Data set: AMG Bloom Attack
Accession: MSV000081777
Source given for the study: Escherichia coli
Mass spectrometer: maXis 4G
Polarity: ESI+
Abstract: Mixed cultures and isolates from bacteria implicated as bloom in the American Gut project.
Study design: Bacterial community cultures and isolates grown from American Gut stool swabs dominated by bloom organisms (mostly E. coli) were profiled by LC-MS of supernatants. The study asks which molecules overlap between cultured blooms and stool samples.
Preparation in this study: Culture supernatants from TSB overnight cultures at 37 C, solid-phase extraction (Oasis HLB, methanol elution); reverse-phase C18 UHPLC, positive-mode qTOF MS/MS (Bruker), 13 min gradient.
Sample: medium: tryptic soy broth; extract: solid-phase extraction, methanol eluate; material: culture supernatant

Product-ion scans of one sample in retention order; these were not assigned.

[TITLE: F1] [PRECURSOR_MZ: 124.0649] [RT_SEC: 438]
|MZ|INTENSITY|
|:---|:---|
|82.0501|7|
|83.0300|7|
|83.0480|11|
|84.0293|7|
|106.0541|10|
|124.0647|999|
END

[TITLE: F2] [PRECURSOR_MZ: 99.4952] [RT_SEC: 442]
|MZ|INTENSITY|
|:---|:---|
|87.9881|143|
|88.0225|86|
|88.9821|208|
|96.9925|999|
|97.9870|179|
END

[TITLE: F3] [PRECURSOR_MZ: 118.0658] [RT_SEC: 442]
|MZ|INTENSITY|
|:---|:---|
|76.9165|76|
|91.9479|51|
|94.9274|174|
|106.0146|89|
|115.9445|85|
|118.0647|999|
END

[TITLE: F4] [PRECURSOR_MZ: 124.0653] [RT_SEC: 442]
|MZ|INTENSITY|
|:---|:---|
|83.0461|11|
|84.0330|16|
|106.0588|57|
|107.0448|17|
|112.9345|11|
|124.0656|999|
END

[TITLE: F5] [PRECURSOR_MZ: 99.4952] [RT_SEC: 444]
|MZ|INTENSITY|
|:---|:---|
|96.9925|999|
|97.0620|143|
END

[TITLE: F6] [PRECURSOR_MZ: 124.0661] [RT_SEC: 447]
|MZ|INTENSITY|
|:---|:---|
|83.0434|17|
|84.0519|13|
|106.0416|5|
|106.0564|34|
|108.0372|10|
|124.0666|999|
END

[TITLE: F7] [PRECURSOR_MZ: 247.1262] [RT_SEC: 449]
|MZ|INTENSITY|
|:---|:---|
|83.0472|175|
|107.9332|84|
|124.0676|999|
|143.0075|84|
|148.0668|70|
|165.0869|88|
|174.0793|84|
|181.9325|112|
|182.8947|77|
|188.0799|77|
|190.0808|109|
|190.9581|81|
|201.0754|112|
|206.1065|130|
|219.0978|88|
|222.9721|70|
|232.0749|77|
|235.0765|102|
END

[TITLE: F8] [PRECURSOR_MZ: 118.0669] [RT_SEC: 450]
|MZ|INTENSITY|
|:---|:---|
|76.9197|174|
|94.9273|141|
|118.0662|999|
END

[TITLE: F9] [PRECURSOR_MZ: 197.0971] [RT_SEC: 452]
|MZ|INTENSITY|
|:---|:---|
|83.0368|113|
|98.0414|66|
|116.9538|62|
|157.0500|69|
|173.9355|113|
|178.1171|80|
|197.0963|999|
END

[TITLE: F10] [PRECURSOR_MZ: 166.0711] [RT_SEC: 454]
|MZ|INTENSITY|
|:---|:---|
|80.0249|35|
|84.0325|107|
|119.0520|69|
|121.0050|45|
|123.0402|85|
|123.0651|29|
|124.0682|999|
|125.0585|128|
|135.0688|61|
|139.0662|43|
|148.0453|83|
|166.0728|721|
END

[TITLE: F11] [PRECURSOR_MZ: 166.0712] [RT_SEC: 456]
|MZ|INTENSITY|
|:---|:---|
|80.0345|39|
|84.0301|37|
|84.0539|51|
|107.0296|53|
|107.0450|100|
|111.0724|45|
|124.0424|37|
|124.0675|723|
|125.0606|39|
|149.0830|41|
|166.0712|999|
END

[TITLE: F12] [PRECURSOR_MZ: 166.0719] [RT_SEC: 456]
|MZ|INTENSITY|
|:---|:---|
|80.0438|66|
|84.0298|64|
|107.0447|60|
|108.0257|49|
|109.9369|40|
|110.0456|47|
|119.9588|45|
|121.0658|92|
|123.0716|124|
|123.8873|79|
|124.0677|999|
|125.0559|70|
|125.0784|68|
|139.0906|26|
|139.1079|72|
|147.0869|40|
|148.0632|49|
|166.0704|960|
END
